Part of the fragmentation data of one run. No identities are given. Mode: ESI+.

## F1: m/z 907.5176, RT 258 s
{162.018, 10}; {179.053, 7}; {183.052, 6}; {201.162, 11}; {261.223, 9}; {279.231, 44};
{280.238, 12}; {297.243, 13}; {298.248, 9}; {331.096, 6}; {382.266, 7}; {473.227, 6};
{473.269, 10}; {475.228, 8}; {475.284, 100}; {476.286, 34}; {477.204, 7}; {477.285, 8};
{497.267, 10}; {743.567, 9}; {902.554, 9}; {905.449, 7}

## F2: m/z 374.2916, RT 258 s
{85.030, 19}; {103.042, 10}; {123.119, 9}; {137.063, 11}; {139.073, 12}; {167.070, 9};
{169.157, 8}; {170.064, 10}; {190.094, 11}; {198.053, 9}; {200.168, 9}; {217.129, 12};
{225.116, 9}; {243.142, 11}; {256.215, 9}; {257.167, 8}; {293.179, 9}; {295.197, 9};
{297.205, 15}; {313.206, 9}; {359.220, 9}; {374.290, 100}

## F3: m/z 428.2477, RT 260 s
{113.061, 23}; {119.085, 24}; {145.095, 24}; {149.056, 22}; {161.132, 49}; {163.149, 32};
{173.133, 23}; {174.100, 24}; {196.953, 24}; {199.148, 30}; {205.170, 26}; {225.151, 26};
{226.144, 24}; {234.986, 24}; {247.096, 29}; {255.210, 100}; {260.139, 25}; {319.114, 26};
{409.185, 30}; {411.263, 23}; {426.280, 36}; {428.251, 47}

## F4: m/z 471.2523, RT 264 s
{93.069, 16}; {100.054, 12}; {109.059, 9}; {135.121, 10}; {149.102, 12}; {161.094, 29};
{177.125, 12}; {179.107, 14}; {185.063, 12}; {193.099, 11}; {254.123, 10}; {275.065, 10};
{283.166, 10}; {357.147, 40}; {366.213, 17}; {368.231, 14}; {393.211, 10}; {434.294, 11};
{453.237, 19}; {469.238, 100}; {469.288, 11}; {471.252, 66}

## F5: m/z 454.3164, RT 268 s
{85.028, 10}; {97.057, 7}; {99.083, 6}; {131.090, 6}; {133.087, 6}; {135.036, 7};
{173.138, 6}; {179.031, 7}; {200.105, 7}; {233.199, 7}; {239.095, 13}; {251.202, 16};
{294.227, 6}; {337.198, 8}; {401.269, 8}; {428.714, 7}; {432.238, 10}; {445.769, 7};
{451.279, 8}; {452.230, 15}; {452.299, 7}; {454.317, 100}

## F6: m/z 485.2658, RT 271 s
{105.074, 17}; {123.040, 17}; {123.082, 17}; {147.117, 25}; {155.112, 17}; {189.127, 21};
{191.142, 21}; {193.113, 20}; {243.200, 26}; {253.070, 17}; {268.163, 18}; {289.215, 25};
{290.214, 25}; {392.226, 19}; {397.710, 18}; {419.282, 17}; {427.148, 21}; {438.250, 22};
{467.256, 21}; {468.249, 19}; {483.260, 24}; {485.270, 100}

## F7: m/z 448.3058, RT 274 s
{93.069, 18}; {99.085, 20}; {133.066, 23}; {134.069, 23}; {184.075, 20}; {203.125, 17};
{227.133, 33}; {241.141, 47}; {255.216, 17}; {259.150, 17}; {265.220, 17}; {273.222, 20};
{297.136, 26}; {309.259, 17}; {412.288, 22}; {429.249, 37}; {430.246, 27}; {430.304, 20};
{431.293, 25}; {440.228, 21}; {446.278, 30}; {448.307, 100}

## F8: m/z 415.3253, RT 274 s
{77.014, 15}; {104.115, 17}; {106.073, 16}; {121.101, 20}; {125.094, 15}; {135.082, 15};
{137.129, 15}; {145.105, 19}; {155.069, 14}; {157.050, 16}; {162.020, 16}; {173.084, 31};
{174.088, 14}; {177.146, 16}; {203.085, 16}; {241.146, 23}; {259.204, 26}; {266.151, 15};
{310.192, 14}; {397.307, 14}; {400.286, 14}; {415.327, 100}

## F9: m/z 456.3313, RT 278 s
{85.026, 9}; {97.069, 7}; {99.083, 9}; {111.119, 6}; {125.056, 8}; {144.106, 6};
{145.053, 11}; {146.068, 7}; {149.134, 7}; {157.050, 7}; {157.105, 7}; {185.133, 13};
{209.132, 8}; {223.136, 7}; {236.207, 7}; {253.211, 14}; {269.184, 6}; {306.140, 6};
{317.250, 6}; {344.159, 8}; {454.319, 9}; {456.329, 100}

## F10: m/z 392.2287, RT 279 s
{107.078, 24}; {113.060, 100}; {113.105, 20}; {114.065, 28}; {137.133, 20}; {147.083, 21};
{149.022, 19}; {167.112, 26}; {183.101, 20}; {184.064, 20}; {203.142, 27}; {215.135, 22};
{219.141, 26}; {226.022, 20}; {232.098, 22}; {295.061, 19}; {295.218, 19}; {328.680, 21};
{339.249, 21}; {375.218, 27}; {376.201, 24}; {392.226, 46}

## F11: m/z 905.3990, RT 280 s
{104.110, 5}; {127.082, 6}; {141.091, 5}; {166.983, 5}; {181.046, 6}; {183.173, 6};
{240.233, 21}; {241.234, 6}; {242.239, 6}; {280.214, 5}; {343.258, 8}; {343.294, 29};
{361.200, 5}; {463.259, 5}; {473.199, 5}; {497.270, 5}; {636.781, 6}; {823.408, 6};
{874.334, 6}; {874.416, 6}; {886.886, 6}; {905.397, 100}

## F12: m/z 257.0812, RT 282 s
{95.047, 18}; {129.115, 7}; {131.052, 21}; {134.991, 9}; {153.019, 22}; {174.069, 14};
{175.108, 17}; {181.083, 13}; {182.084, 13}; {191.064, 10}; {191.109, 7}; {195.133, 14};
{202.093, 12}; {212.201, 16}; {221.153, 8}; {239.076, 3}; {240.201, 5}; {257.079, 100}

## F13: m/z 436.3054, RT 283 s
{83.091, 14}; {94.031, 16}; {125.078, 16}; {144.102, 13}; {149.122, 16}; {167.112, 13};
{173.122, 13}; {177.128, 30}; {184.075, 13}; {201.089, 14}; {203.141, 14}; {209.080, 19};
{239.083, 13}; {287.019, 13}; {312.694, 13}; {336.215, 13}; {358.187, 14}; {375.259, 15};
{392.299, 15}; {420.289, 14}; {427.193, 13}; {436.307, 100}

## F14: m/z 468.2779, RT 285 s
{119.090, 14}; {157.109, 12}; {171.120, 12}; {173.130, 12}; {185.135, 12}; {201.160, 16};
{227.126, 13}; {245.137, 13}; {252.164, 18}; {283.166, 13}; {321.258, 20}; {329.247, 17};
{339.273, 13}; {414.259, 16}; {414.300, 55}; {415.303, 24}; {432.315, 28}; {433.265, 14};
{444.277, 15}; {451.319, 14}; {466.317, 25}; {468.276, 100}

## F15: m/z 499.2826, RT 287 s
{93.073, 26}; {95.086, 19}; {121.104, 19}; {130.090, 20}; {141.018, 18}; {162.014, 30};
{162.137, 19}; {163.112, 26}; {195.086, 18}; {198.138, 20}; {205.162, 19}; {230.206, 22};
{235.121, 18}; {257.230, 21}; {279.149, 19}; {286.136, 20}; {336.383, 20}; {385.175, 24};
{412.245, 18}; {466.291, 18}; {497.269, 98}; {499.282, 100}

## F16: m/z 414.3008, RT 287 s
{95.086, 65}; {97.106, 80}; {107.094, 100}; {110.103, 96}; {114.845, 65}; {123.115, 85};
{144.109, 70}; {184.075, 67}; {217.198, 70}; {219.106, 87}; {227.128, 72}; {227.173, 65};
{236.172, 65}; {258.171, 72}; {259.093, 89}; {266.177, 83}; {285.113, 70}; {332.163, 67};
{335.220, 83}; {397.277, 72}; {398.246, 74}; {412.305, 80}

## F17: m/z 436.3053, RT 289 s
{95.049, 11}; {100.084, 11}; {117.073, 9}; {119.085, 11}; {121.064, 11}; {139.055, 27};
{139.080, 10}; {151.113, 11}; {152.113, 9}; {176.137, 10}; {177.127, 9}; {193.160, 10};
{227.134, 12}; {248.165, 10}; {263.235, 10}; {275.207, 10}; {293.159, 11}; {297.247, 11};
{399.253, 10}; {423.243, 15}; {427.169, 10}; {436.304, 100}

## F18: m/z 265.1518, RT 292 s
{78.057, 53}; {122.133, 100}; {168.138, 89}; {168.171, 56}; {175.183, 71}; {185.178, 62};
{189.115, 42}; {197.161, 51}; {198.085, 47}; {225.200, 51}; {227.168, 36}; {231.196, 64};
{235.816, 78}; {236.186, 87}; {244.912, 31}; {245.133, 64}; {247.227, 53}; {249.191, 62};
{249.229, 60}; {254.196, 56}; {262.705, 62}

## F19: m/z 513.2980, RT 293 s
{91.055, 9}; {99.077, 10}; {127.112, 10}; {135.115, 9}; {149.132, 13}; {162.022, 10};
{165.102, 10}; {175.144, 13}; {187.146, 8}; {203.148, 8}; {206.085, 8}; {281.236, 10};
{312.202, 8}; {317.247, 14}; {318.265, 9}; {338.181, 8}; {392.262, 8}; {420.261, 8};
{495.291, 21}; {497.270, 9}; {497.328, 8}; {513.301, 100}

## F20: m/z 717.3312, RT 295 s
{109.064, 12}; {149.071, 14}; {171.107, 14}; {173.130, 12}; {214.059, 12}; {231.177, 12};
{233.076, 16}; {255.082, 12}; {275.078, 11}; {345.154, 13}; {353.203, 11}; {405.264, 12};
{407.138, 11}; {519.273, 13}; {545.360, 13}; {586.347, 22}; {587.329, 19}; {619.341, 13};
{645.335, 12}; {683.356, 11}; {714.299, 19}; {717.330, 100}

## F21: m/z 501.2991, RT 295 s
{93.070, 8}; {99.080, 9}; {102.004, 7}; {111.080, 9}; {116.017, 8}; {141.125, 10};
{144.015, 8}; {147.114, 11}; {161.135, 7}; {162.024, 15}; {163.149, 9}; {173.134, 9};
{175.149, 7}; {270.045, 7}; {305.248, 25}; {306.251, 8}; {362.256, 7}; {382.264, 7};
{398.277, 9}; {483.285, 9}; {484.290, 11}; {501.301, 100}

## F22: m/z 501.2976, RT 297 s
{99.083, 25}; {116.017, 22}; {122.105, 21}; {163.151, 36}; {179.141, 24}; {185.052, 21};
{203.148, 22}; {204.106, 24}; {227.108, 21}; {297.183, 22}; {305.252, 24}; {399.688, 25};
{403.203, 20}; {404.232, 24}; {436.303, 24}; {448.749, 21}; {457.170, 21}; {483.285, 37};
{483.325, 25}; {485.307, 23}; {499.758, 21}; {501.305, 100}

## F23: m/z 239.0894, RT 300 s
{109.086, 17}; {123.120, 21}; {137.133, 9}; {163.078, 18}; {167.081, 15}; {197.158, 18};
{211.211, 13}; {239.090, 100}

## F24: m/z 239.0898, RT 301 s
{105.029, 12}; {109.100, 11}; {123.876, 4}; {143.085, 17}; {153.151, 18}; {160.899, 10};
{163.079, 19}; {181.088, 20}; {189.063, 18}; {195.183, 9}; {196.099, 20}; {201.064, 11};
{205.128, 17}; {205.193, 21}; {211.068, 13}; {239.089, 100}

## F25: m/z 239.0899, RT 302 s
{109.105, 13}; {138.925, 4}; {163.028, 20}; {163.076, 14}; {179.142, 8}; {183.120, 18};
{197.071, 16}; {222.200, 10}; {239.088, 100}

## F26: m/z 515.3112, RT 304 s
{135.117, 14}; {139.048, 12}; {155.152, 12}; {162.024, 26}; {162.140, 13}; {171.118, 15};
{179.108, 12}; {183.101, 17}; {191.182, 19}; {267.193, 12}; {271.099, 16}; {291.157, 12};
{297.168, 13}; {319.263, 15}; {370.127, 12}; {374.184, 12}; {394.273, 15}; {461.287, 13};
{497.303, 13}; {513.270, 16}; {513.301, 35}; {515.313, 100}

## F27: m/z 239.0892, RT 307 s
{105.031, 11}; {111.102, 8}; {117.094, 12}; {133.103, 10}; {163.074, 10}; {163.150, 12};
{195.172, 11}; {203.179, 5}; {205.068, 6}; {219.112, 12}; {221.186, 10}; {223.106, 15};
{223.170, 12}; {231.131, 13}; {239.092, 100}

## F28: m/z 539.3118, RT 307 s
{95.121, 22}; {105.074, 21}; {107.086, 20}; {162.134, 17}; {178.118, 18}; {181.080, 18};
{187.094, 18}; {218.111, 18}; {238.138, 22}; {242.125, 19}; {317.214, 20}; {329.154, 18};
{349.217, 25}; {351.166, 18}; {379.214, 19}; {446.278, 21}; {521.316, 42}; {522.291, 19};
{536.331, 20}; {537.271, 20}; {537.318, 22}; {539.312, 100}

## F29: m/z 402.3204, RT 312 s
{85.015, 17}; {123.119, 29}; {162.002, 15}; {187.132, 14}; {189.113, 14}; {203.187, 13};
{205.198, 13}; {213.046, 14}; {227.134, 13}; {241.218, 13}; {249.047, 14}; {253.089, 15};
{254.110, 14}; {267.126, 13}; {296.218, 14}; {311.115, 14}; {315.036, 13}; {322.174, 18};
{325.255, 13}; {373.063, 18}; {391.692, 13}; {402.323, 100}

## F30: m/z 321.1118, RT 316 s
{102.064, 57}; {107.049, 44}; {133.071, 59}; {143.090, 39}; {151.071, 41}; {151.098, 49};
{161.028, 51}; {169.069, 56}; {175.074, 41}; {176.082, 100}; {185.096, 49}; {189.085, 59};
{193.132, 57}; {226.147, 56}; {243.099, 43}; {263.109, 44}; {269.132, 51}; {277.139, 64};
{291.143, 44}; {308.147, 48}; {313.163, 44}; {314.662, 49}

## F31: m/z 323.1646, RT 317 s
{131.089, 13}; {142.078, 14}; {161.056, 11}; {169.064, 13}; {172.093, 15}; {176.079, 21};
{177.091, 13}; {183.174, 14}; {190.111, 11}; {193.191, 11}; {210.054, 13}; {217.083, 13};
{218.114, 13}; {230.124, 12}; {243.106, 13}; {258.181, 16}; {259.183, 13}; {262.186, 11};
{269.116, 12}; {296.256, 13}; {303.178, 11}; {323.166, 100}

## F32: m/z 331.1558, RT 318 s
{109.101, 12}; {113.065, 15}; {114.054, 17}; {122.105, 12}; {125.056, 12}; {148.988, 100};
{149.017, 14}; {150.003, 16}; {150.990, 23}; {166.999, 21}; {193.193, 15}; {197.122, 17};
{217.147, 14}; {231.207, 14}; {268.263, 35}; {269.266, 27}; {284.206, 21}; {293.261, 13};
{313.177, 14}; {313.272, 24}; {315.221, 13}; {331.152, 38}

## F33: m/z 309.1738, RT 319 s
{86.936, 14}; {95.082, 26}; {109.104, 29}; {125.099, 16}; {131.087, 16}; {160.059, 14};
{165.089, 16}; {166.166, 14}; {173.135, 16}; {183.174, 100}; {191.104, 14}; {191.142, 14};
{193.146, 18}; {195.127, 15}; {199.025, 15}; {223.133, 19}; {229.165, 16}; {247.174, 14};
{249.192, 17}; {251.170, 15}; {291.197, 23}; {293.213, 21}

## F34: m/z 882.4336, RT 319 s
{155.067, 35}; {156.075, 35}; {173.088, 18}; {174.082, 17}; {217.108, 48}; {253.143, 23};
{370.295, 42}; {371.298, 31}; {389.178, 51}; {433.206, 37}; {434.210, 18}; {515.355, 17};
{596.349, 20}; {821.383, 18}; {822.279, 17}; {822.394, 21}; {865.405, 83}; {866.395, 60};
{867.411, 23}; {879.491, 18}; {879.556, 26}; {882.439, 100}

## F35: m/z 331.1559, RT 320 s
{83.084, 17}; {95.086, 18}; {114.088, 18}; {131.093, 18}; {148.988, 81}; {153.077, 18};
{153.126, 16}; {177.127, 17}; {185.081, 18}; {254.211, 32}; {265.219, 17}; {268.232, 18};
{268.263, 100}; {269.265, 27}; {273.148, 30}; {296.238, 21}; {311.258, 20}; {312.285, 17};
{313.209, 21}; {314.259, 17}; {329.311, 31}; {331.153, 36}

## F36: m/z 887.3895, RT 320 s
{109.065, 22}; {137.058, 19}; {141.098, 24}; {159.113, 18}; {167.065, 19}; {194.166, 21};
{289.091, 17}; {313.173, 18}; {318.108, 18}; {323.233, 21}; {327.237, 18}; {347.139, 18};
{349.213, 21}; {369.184, 18}; {370.293, 21}; {393.246, 26}; {409.149, 19}; {582.270, 19};
{715.394, 18}; {866.966, 20}; {868.482, 24}; {887.387, 100}

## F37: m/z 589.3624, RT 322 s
{107.088, 27}; {109.100, 38}; {127.075, 26}; {153.065, 29}; {169.120, 27}; {171.097, 32};
{209.120, 26}; {227.124, 100}; {249.219, 27}; {335.185, 27}; {382.239, 29}; {385.207, 28};
{391.254, 27}; {418.209, 28}; {422.697, 27}; {490.229, 38}; {537.352, 31}; {539.320, 31};
{555.315, 28}; {571.364, 40}; {573.317, 28}; {587.383, 34}

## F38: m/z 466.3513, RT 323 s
{99.080, 15}; {100.084, 6}; {137.132, 5}; {144.085, 5}; {157.122, 6}; {161.096, 7};
{163.150, 5}; {167.147, 5}; {172.120, 5}; {191.139, 8}; {202.152, 5}; {202.178, 5};
{223.175, 4}; {249.088, 5}; {287.241, 7}; {289.172, 5}; {291.154, 5}; {305.245, 6};
{341.174, 5}; {401.181, 4}; {432.294, 4}; {466.351, 100}

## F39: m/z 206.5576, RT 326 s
{105.033, 100}; {106.041, 29}; {106.853, 6}; {109.102, 17}; {136.963, 15}; {149.097, 19};
{160.991, 20}; {161.149, 30}; {163.112, 20}; {179.002, 29}; {197.029, 39}

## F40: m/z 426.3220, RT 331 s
{83.048, 20}; {85.069, 28}; {121.097, 16}; {135.077, 22}; {141.074, 16}; {143.106, 17};
{162.024, 27}; {164.027, 18}; {183.101, 16}; {209.189, 17}; {216.101, 20}; {218.152, 19};
{245.221, 16}; {247.171, 16}; {257.183, 19}; {279.122, 16}; {304.150, 33}; {343.144, 16};
{349.132, 20}; {407.239, 16}; {409.289, 25}; {426.321, 100}

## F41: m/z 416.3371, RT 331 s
{105.072, 7}; {107.090, 9}; {111.136, 7}; {119.086, 7}; {133.064, 27}; {134.070, 13};
{137.131, 7}; {139.153, 7}; {145.062, 8}; {156.076, 7}; {160.109, 7}; {163.155, 7};
{177.173, 7}; {229.147, 11}; {263.130, 9}; {281.136, 13}; {286.152, 7}; {355.242, 7};
{399.239, 14}; {400.223, 9}; {414.318, 7}; {416.337, 100}

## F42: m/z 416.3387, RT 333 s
{133.047, 14}; {137.103, 17}; {145.035, 15}; {200.164, 14}; {205.188, 17}; {227.124, 14};
{227.179, 14}; {229.142, 16}; {230.118, 15}; {264.072, 14}; {282.138, 15}; {283.210, 13};
{284.296, 13}; {303.192, 14}; {315.203, 15}; {323.276, 15}; {324.660, 15}; {371.166, 18};
{397.241, 18}; {409.153, 15}; {414.353, 14}; {416.334, 100}

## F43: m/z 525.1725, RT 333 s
{97.097, 7}; {106.052, 9}; {143.106, 12}; {149.066, 7}; {149.090, 8}; {179.110, 8};
{189.129, 7}; {211.028, 7}; {219.106, 7}; {231.122, 7}; {257.192, 8}; {305.054, 8};
{308.143, 9}; {313.244, 8}; {368.267, 7}; {384.189, 7}; {385.269, 8}; {391.251, 7};
{503.717, 9}; {507.328, 9}; {523.331, 8}; {525.174, 100}

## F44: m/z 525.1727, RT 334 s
{83.047, 11}; {121.106, 17}; {124.045, 11}; {125.101, 13}; {143.109, 14}; {159.123, 13};
{163.120, 16}; {185.135, 13}; {189.135, 12}; {209.157, 14}; {233.188, 16}; {241.113, 11};
{261.219, 13}; {267.149, 11}; {288.171, 12}; {321.163, 11}; {338.240, 13}; {356.192, 12};
{471.306, 12}; {489.313, 12}; {522.293, 15}; {525.176, 100}

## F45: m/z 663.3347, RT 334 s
{125.098, 8}; {155.134, 8}; {189.113, 8}; {193.121, 9}; {213.186, 9}; {227.129, 13};
{249.108, 24}; {250.116, 9}; {348.711, 9}; {393.234, 9}; {415.210, 9}; {419.212, 10};
{422.266, 9}; {456.316, 9}; {467.278, 10}; {475.221, 12}; {475.249, 9}; {557.348, 9};
{625.346, 18}; {626.363, 9}; {661.385, 17}; {663.334, 100}

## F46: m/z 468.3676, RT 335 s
{85.026, 6}; {109.100, 8}; {129.070, 6}; {161.076, 6}; {167.112, 7}; {171.118, 7};
{179.107, 6}; {193.160, 6}; {231.092, 6}; {243.127, 6}; {267.195, 6}; {271.245, 9};
{289.261, 6}; {301.198, 6}; {303.216, 6}; {307.196, 7}; {307.264, 6}; {308.266, 6};
{311.217, 6}; {424.140, 6}; {466.283, 6}; {468.368, 100}

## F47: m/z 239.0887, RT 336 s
{84.092, 25}; {95.088, 30}; {97.100, 15}; {105.033, 18}; {109.063, 12}; {163.075, 21};
{176.122, 32}; {184.029, 16}; {193.127, 19}; {198.208, 50}; {203.178, 21}; {221.097, 26};
{221.187, 19}; {222.081, 16}; {223.201, 28}; {239.089, 100}

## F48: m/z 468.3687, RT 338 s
{81.076, 9}; {99.083, 9}; {115.114, 9}; {158.053, 8}; {171.071, 10}; {175.148, 11};
{207.032, 8}; {218.155, 9}; {227.101, 9}; {233.171, 8}; {262.264, 9}; {289.278, 10};
{307.262, 17}; {309.228, 10}; {365.297, 9}; {375.831, 9}; {411.280, 8}; {455.204, 9};
{465.793, 10}; {466.286, 9}; {466.349, 11}; {468.366, 100}

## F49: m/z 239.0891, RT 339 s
{83.086, 18}; {97.069, 15}; {105.033, 23}; {121.104, 17}; {125.132, 21}; {153.092, 19};
{177.054, 20}; {185.125, 17}; {192.184, 19}; {199.081, 21}; {205.176, 13}; {207.241, 23};
{212.062, 16}; {218.120, 24}; {221.151, 24}; {223.074, 11}; {239.088, 100}

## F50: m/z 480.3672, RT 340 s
{129.106, 11}; {137.134, 11}; {149.134, 11}; {161.133, 23}; {177.112, 11}; {199.101, 12};
{247.159, 11}; {266.113, 12}; {273.258, 16}; {275.151, 12}; {303.158, 11}; {307.190, 23};
{319.261, 11}; {321.186, 12}; {337.275, 27}; {348.195, 11}; {421.271, 11}; {421.304, 16};
{427.330, 11}; {435.279, 12}; {447.041, 11}; {480.370, 100}

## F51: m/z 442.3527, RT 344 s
{85.030, 6}; {103.043, 4}; {115.079, 5}; {125.134, 3}; {145.107, 3}; {171.100, 3};
{172.133, 4}; {221.236, 3}; {230.151, 3}; {238.043, 3}; {239.239, 3}; {267.117, 5};
{272.221, 4}; {295.184, 3}; {302.198, 3}; {307.137, 4}; {310.178, 4}; {340.181, 4};
{426.312, 3}; {440.220, 3}; {440.350, 5}; {442.352, 100}

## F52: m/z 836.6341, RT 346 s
{177.117, 8}; {194.127, 8}; {218.157, 8}; {227.134, 9}; {272.226, 8}; {291.166, 8};
{294.203, 100}; {294.368, 8}; {295.207, 19}; {296.206, 14}; {323.136, 7}; {354.202, 8};
{398.326, 7}; {423.201, 7}; {479.294, 8}; {542.265, 7}; {556.333, 8}; {565.413, 23};
{566.421, 10}; {567.314, 7}; {587.322, 8}; {781.452, 9}

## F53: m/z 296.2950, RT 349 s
{135.121, 11}; {139.118, 10}; {165.169, 9}; {235.209, 10}; {239.239, 6}; {240.066, 7};
{259.148, 6}; {277.219, 7}; {278.195, 7}; {279.185, 7}; {279.225, 11}; {279.255, 6};
{281.212, 5}; {294.213, 10}; {296.295, 100}

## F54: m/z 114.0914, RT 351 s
{114.052, 15}; {114.091, 100}

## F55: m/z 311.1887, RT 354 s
{84.047, 62}; {85.108, 98}; {91.055, 100}; {136.081, 52}; {149.143, 60}; {151.144, 55};
{170.051, 75}; {185.027, 50}; {195.085, 67}; {201.168, 70}; {214.986, 85}; {228.977, 50};
{231.222, 48}; {243.155, 55}; {255.120, 92}; {259.211, 62}; {268.270, 67}; {291.157, 65};
{292.136, 88}; {292.259, 52}; {293.215, 50}; {295.226, 77}

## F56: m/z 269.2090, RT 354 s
{83.046, 11}; {105.066, 11}; {111.115, 10}; {133.066, 31}; {138.103, 11}; {165.127, 11};
{169.126, 12}; {171.178, 15}; {172.141, 10}; {173.096, 15}; {181.115, 11}; {199.162, 12};
{206.199, 9}; {207.209, 15}; {212.140, 8}; {225.196, 12}; {225.225, 13}; {240.229, 9};
{250.230, 8}; {251.128, 10}; {251.185, 7}; {269.207, 100}

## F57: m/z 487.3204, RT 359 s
{109.067, 18}; {116.018, 17}; {125.101, 19}; {130.047, 18}; {139.113, 18}; {161.132, 18};
{162.023, 48}; {163.023, 19}; {239.086, 17}; {269.237, 19}; {291.269, 21}; {322.250, 30};
{363.214, 20}; {366.284, 44}; {371.113, 19}; {377.253, 33}; {394.718, 21}; {470.289, 22};
{471.298, 22}; {485.329, 18}; {485.358, 19}; {487.318, 100}

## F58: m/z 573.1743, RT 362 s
{145.101, 8}; {153.093, 7}; {161.137, 8}; {162.102, 8}; {177.062, 8}; {201.143, 8};
{233.080, 11}; {237.132, 8}; {284.139, 8}; {337.103, 9}; {341.064, 8}; {365.139, 14};
{399.233, 7}; {427.153, 7}; {427.272, 9}; {437.275, 8}; {449.258, 8}; {451.142, 9};
{493.225, 7}; {507.950, 8}; {571.315, 10}; {573.176, 100}

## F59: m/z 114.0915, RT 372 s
{114.091, 100}

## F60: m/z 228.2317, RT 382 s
{81.901, 2}; {102.095, 7}; {110.118, 5}; {114.095, 10}; {116.107, 7}; {121.099, 4};
{128.119, 10}; {158.155, 7}; {183.141, 6}; {186.191, 4}; {189.998, 5}; {191.178, 10};
{193.121, 6}; {203.105, 6}; {209.143, 3}; {210.155, 6}; {211.141, 7}; {228.232, 100}

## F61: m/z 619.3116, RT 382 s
{89.063, 7}; {113.060, 7}; {169.014, 6}; {177.109, 7}; {197.107, 6}; {205.099, 7};
{221.153, 6}; {247.205, 6}; {293.227, 6}; {329.211, 6}; {365.225, 7}; {455.394, 6};
{495.323, 7}; {499.353, 32}; {500.365, 9}; {500.412, 7}; {525.326, 6}; {529.813, 6};
{539.417, 10}; {603.385, 6}; {617.370, 12}; {619.308, 100}

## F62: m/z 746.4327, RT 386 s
{177.109, 5}; {178.112, 7}; {179.097, 6}; {227.125, 6}; {241.181, 5}; {251.087, 5};
{263.134, 6}; {350.211, 6}; {373.271, 5}; {449.274, 5}; {449.366, 7}; {467.147, 5};
{485.347, 5}; {505.367, 7}; {539.765, 8}; {649.448, 100}; {649.719, 6}; {650.453, 30};
{651.464, 12}; {652.441, 5}; {743.440, 5}; {744.435, 5}

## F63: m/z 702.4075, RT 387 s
{143.111, 9}; {160.110, 8}; {171.105, 8}; {194.155, 8}; {218.205, 9}; {233.118, 9};
{267.191, 9}; {321.185, 8}; {349.247, 8}; {369.158, 8}; {491.341, 9}; {503.350, 8};
{513.309, 8}; {547.216, 8}; {605.423, 100}; {606.426, 30}; {607.431, 19}; {608.888, 9};
{631.602, 8}; {699.389, 12}; {699.414, 10}; {699.446, 17}

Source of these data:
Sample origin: Homo sapiens
MS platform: maXis
This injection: method: reverse phase C18, positive ESI, Maxis Impact II; clinical group: healthy; time: Week 10; material: skin swab, armpit
Project: Lululemon clothes study
